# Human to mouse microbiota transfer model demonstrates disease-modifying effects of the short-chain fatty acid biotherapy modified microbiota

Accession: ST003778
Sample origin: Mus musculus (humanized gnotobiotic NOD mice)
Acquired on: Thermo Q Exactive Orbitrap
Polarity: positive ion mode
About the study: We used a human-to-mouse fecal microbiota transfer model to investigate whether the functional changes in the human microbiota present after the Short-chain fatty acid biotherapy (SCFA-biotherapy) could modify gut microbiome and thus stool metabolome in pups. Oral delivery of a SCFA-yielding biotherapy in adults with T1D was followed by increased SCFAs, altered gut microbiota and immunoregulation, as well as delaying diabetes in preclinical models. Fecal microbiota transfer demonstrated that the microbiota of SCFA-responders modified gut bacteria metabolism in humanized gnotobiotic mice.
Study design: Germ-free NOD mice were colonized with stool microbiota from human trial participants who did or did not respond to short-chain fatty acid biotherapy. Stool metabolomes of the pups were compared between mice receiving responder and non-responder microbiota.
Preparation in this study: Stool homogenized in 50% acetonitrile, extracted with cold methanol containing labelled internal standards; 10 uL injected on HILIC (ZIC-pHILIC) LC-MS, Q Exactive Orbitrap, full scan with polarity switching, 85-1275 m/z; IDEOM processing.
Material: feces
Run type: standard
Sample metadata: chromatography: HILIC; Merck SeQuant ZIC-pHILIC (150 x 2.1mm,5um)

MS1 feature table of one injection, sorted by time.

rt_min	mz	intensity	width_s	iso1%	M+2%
10.64	348.2573	1.6e5	10	-	-
10.64	148.0395	1.6e5	39	-	-
10.66	472.1758	2.6e5	20	-	-
10.66	189.0875	1.4e5	14	-	-
10.66	169.0690	1.3e5	17	-	-
10.66	221.1174	1.2e5	7	-	-
10.66	158.1179	1.1e5	15	-	-
10.67	176.1117	7.7e5	21	-	-
10.67	325.0363	2.4e5	24	-	-
10.67	234.1854	1.8e5	60	-	-
10.67	212.1761	1.6e5	9	-	-
10.67	702.4965	1.2e5	8	-	-
10.69	219.0720	6.4e5	22	-	-
10.69	105.0701	1.2e5	32	-	-
10.69	141.0660	1.1e5	12	-	-
10.69	126.0551	1.1e5	38	-	-
10.70	157.0975	2.7e5	21	-	-
10.70	380.0880	1.5e5	24	-	-
10.70	453.2784	1.5e5	10	-	-
10.70	365.0289	1.4e5	19	-	-
10.70	352.2532	1.4e5	27	-	-
10.70	431.0014	1.3e5	14	-	-
10.70	217.0979	1.3e5	16	-	-
10.70	360.1814	1.2e5	25	-	-
10.70	350.2675	1.1e5	12	-	-
10.72	129.1024	7.1e5	25	-	-
10.72	218.0452	5.6e5	15	-	-
10.73	392.2876	1.3e5	31	-	-
10.73	203.1073	1.2e5	83	-	-
10.73	191.1115	1.1e5	8	-	-
10.73	166.1079	1.1e5	17	-	-
10.75	212.1123	5.3e5	17	-	-
10.75	222.9706	5.2e5	11	-	-
10.75	200.9889	2.7e5	12	-	-
10.75	219.0979	2.4e5	21	-	-
10.75	302.5654	1.8e5	8	-	-
10.75	219.0483	1.7e5	7	-	-
10.75	182.1907	1.6e5	18	-	-
10.75	100.1120	1.6e5	8	-	-
10.75	390.9347	1.3e5	9	-	-
10.75	172.1700	1.1e5	37	-	-
10.77	306.9528	2.0e5	14	-	-
10.77	372.1515	1.9e5	16	-	-
10.77	212.0137	1.7e5	12	-	-
10.77	171.1208	1.3e5	37	-	-
10.78	241.0540	2.6e5	20	-	-
10.78	119.0354	2.3e5	19	-	-
10.78	244.9523	1.9e5	9	-	-
10.78	278.2121	1.8e5	47	-	-
10.78	456.3527	1.7e5	32	-	-
10.78	465.1713	1.6e5	9	-	-
10.78	213.1781	1.5e5	33	-	-
10.78	560.1541	1.3e5	7	-	-
10.80	386.1958	1.8e5	22	-	-
10.80	154.0865	1.2e5	8	-	-
10.81	502.1588	7.7e5	14	25	-
10.81	313.0521	3.7e5	16	-	-
10.81	294.2068	1.4e5	9	-	-
10.81	340.3143	1.4e5	8	-	-
10.81	183.0657	1.4e5	8	-	-
10.81	373.2585	1.4e5	28	-	-
10.81	372.2496	1.3e5	37	-	-
10.81	236.1811	1.2e5	13	-	-
10.83	138.0432	4.3e5	18	-	-
10.83	357.1884	1.8e5	16	-	-
10.83	405.1997	1.8e5	12	-	-
10.83	228.1232	1.7e5	53	-	-
10.83	445.1646	1.6e5	38	-	-
10.83	180.0443	1.3e5	29	-	-
10.83	183.1022	1.2e5	14	-	-
10.83	452.3557	1.2e5	9	-	-
10.84	373.0620	2.4e5	10	-	-
10.84	335.0343	1.5e5	8	-	-
10.84	172.0973	1.4e5	65	-	-
10.84	262.9632	1.3e5	12	-	-
10.84	537.1689	1.3e5	13	-	-
10.86	88.0757	2.8e5	30	-	-
10.86	137.0351	2.8e5	13	-	-
10.86	357.1526	1.3e5	10	-	-
10.88	332.0971	5.7e5	18	-	-
10.88	559.1516	4.3e5	11	-	-
10.88	333.1082	2.9e5	22	-	-
10.88	137.0600	1.7e5	13	-	-
10.88	248.1499	1.6e5	11	-	-
10.89	212.1230	3.9e5	27	-	-
10.89	264.0882	3.2e5	21	-	-
10.89	246.1337	1.6e5	66	-	-
10.89	240.1426	1.5e5	5	-	-
10.91	215.0946	3.5e5	49	-	-
10.91	551.1541	2.7e5	11	-	-
10.91	100.1116	1.8e5	7	-	-
10.91	315.1585	1.6e5	29	-	-
10.91	105.0741	1.6e5	30	-	-
10.91	97.0397	1.3e5	14	-	-
10.91	419.0167	1.3e5	17	-	-
10.91	155.1071	1.2e5	8	-	-
10.92	192.0295	1.7e5	14	-	-
10.94	212.1289	6.7e5	9	-	-
10.94	212.0789	6.0e5	9	-	-
10.94	261.1360	3.2e5	8	-	-
10.94	157.1088	2.4e5	13	-	-
10.94	300.7065	2.1e5	7	-	-
10.94	231.1341	1.7e5	89	-	-
10.94	137.0645	1.7e5	5	-	-
10.94	137.0282	1.3e5	19	-	-
10.94	229.1547	1.2e5	7	-	-
10.95	327.0366	5.8e5	17	-	-
10.95	215.0855	3.4e5	11	-	-
10.95	285.2416	1.2e5	9	-	-
10.95	239.1496	1.1e5	58	-	-
10.97	214.1004	7.6e5	208	-	-
10.97	212.0682	4.1e5	7	-	-
10.97	473.0199	2.6e5	14	-	-
10.97	230.1027	2.1e5	19	-	-
10.97	208.1337	2.1e5	44	-	-
10.97	364.1542	1.9e5	12	-	-
10.97	433.0011	1.6e5	9	-	-
10.97	510.1347	1.3e5	7	-	-
10.99	212.1122	4.9e5	13	-	-
10.99	389.0365	1.9e5	16	-	-
10.99	100.1122	1.7e5	30	-	-
10.99	462.8508	1.6e5	28	-	-
10.99	340.2043	1.6e5	8	-	-
10.99	306.0577	1.5e5	16	-	-
10.99	111.0442	1.3e5	53	-	-
11.00	411.0187	2.6e5	14	-	-
11.00	252.0484	2.0e5	33	-	-
11.00	516.9832	1.6e5	12	-	-
11.00	271.0604	1.6e5	16	-	-
11.00	153.1026	1.6e5	13	-	-
11.00	516.1432	1.4e5	8	-	-
11.02	193.0954	2.0e5	42	-	-
11.02	495.0019	2.0e5	16	-	-
11.02	198.1857	1.7e5	39	-	-
11.02	557.0018	1.5e5	14	-	-
11.02	145.9858	1.1e5	13	-	-
11.02	136.9500	1.1e5	29	-	-
11.03	212.1755	1.7e5	23	-	-
11.03	640.9837	1.6e5	8	-	-
11.03	289.6412	1.1e5	12	-	-
11.06	140.0448	1.8e5	11	-	-
11.06	181.0612	1.6e5	15	-	-
11.06	141.0322	1.3e5	12	-	-
11.08	170.1291	1.5e5	14	-	-
11.08	99.0271	1.4e5	11	-	-
11.08	132.0658	1.3e5	15	-	-
11.10	340.3154	1.6e5	8	-	-
11.10	212.0114	1.5e5	20	-	-
11.10	182.1906	1.5e5	22	-	-
11.10	362.0230	1.3e5	6	-	-
11.10	236.1810	1.1e5	28	-	-
11.11	212.0621	5.2e5	11	-	-
11.11	149.1177	1.5e5	15	-	-
11.11	227.1391	1.2e5	16	-	-
11.13	140.0458	2.2e5	9	-	-
11.13	358.8940	1.2e5	22	-	-
11.14	99.0078	2.8e5	13	-	-
11.14	135.0442	1.9e5	18	-	-
11.14	281.1501	1.6e5	16	-	-
11.14	240.1428	1.5e5	39	-	-
11.14	884.7938	1.3e5	28	-	-
11.14	414.8507	1.2e5	24	-	-
11.14	352.8767	1.1e5	11	-	-
11.16	184.9206	1.8e5	77	-	-
11.16	302.5654	1.7e5	17	-	-
11.16	174.0553	1.5e5	12	-	-
11.16	372.2493	1.4e5	15	-	-
11.16	163.0506	1.3e5	9	-	-
11.16	348.2572	1.1e5	22	-	-
11.17	162.0164	1.5e5	10	-	-
11.17	163.1332	1.1e5	27	-	-
11.19	702.4962	1.1e5	20	-	-
11.21	120.0445	4.7e5	15	-	-
11.22	184.0645	3.0e5	14	-	-
11.22	137.0712	2.1e5	16	-	-
11.22	472.3780	1.8e5	18	-	-
11.22	440.8302	1.6e5	34	-	-
11.22	348.7738	1.5e5	28	-	-
11.22	453.4098	1.4e5	10	-	-
11.22	342.2658	1.4e5	17	-	-
11.24	152.0708	4.6e5	21	-	-
11.24	654.8293	2.0e5	13	-	-
11.24	121.0399	1.4e5	25	-	-
11.24	179.0818	1.4e5	16	-	-
11.24	621.8556	1.3e5	10	-	-
11.24	552.8127	1.2e5	24	-	-
11.24	373.2586	1.1e5	8	-	-
11.25	112.0507	2.6e5	13	-	-
11.25	189.1128	2.3e5	18	-	-
11.25	343.1544	1.3e5	52	-	-
11.27	277.0855	4.1e5	13	-	-
11.27	246.0598	2.9e5	14	-	-
11.27	296.0519	1.6e5	39	-	-
11.27	422.1827	1.6e5	27	-	-
11.27	290.8848	1.3e5	36	-	-
11.29	171.1021	2.6e5	17	-	-
11.29	340.1918	2.0e5	23	-	-
11.29	134.0603	1.8e5	28	-	-
11.29	413.7911	1.5e5	24	-	-
11.29	180.0445	1.1e5	15	-	-
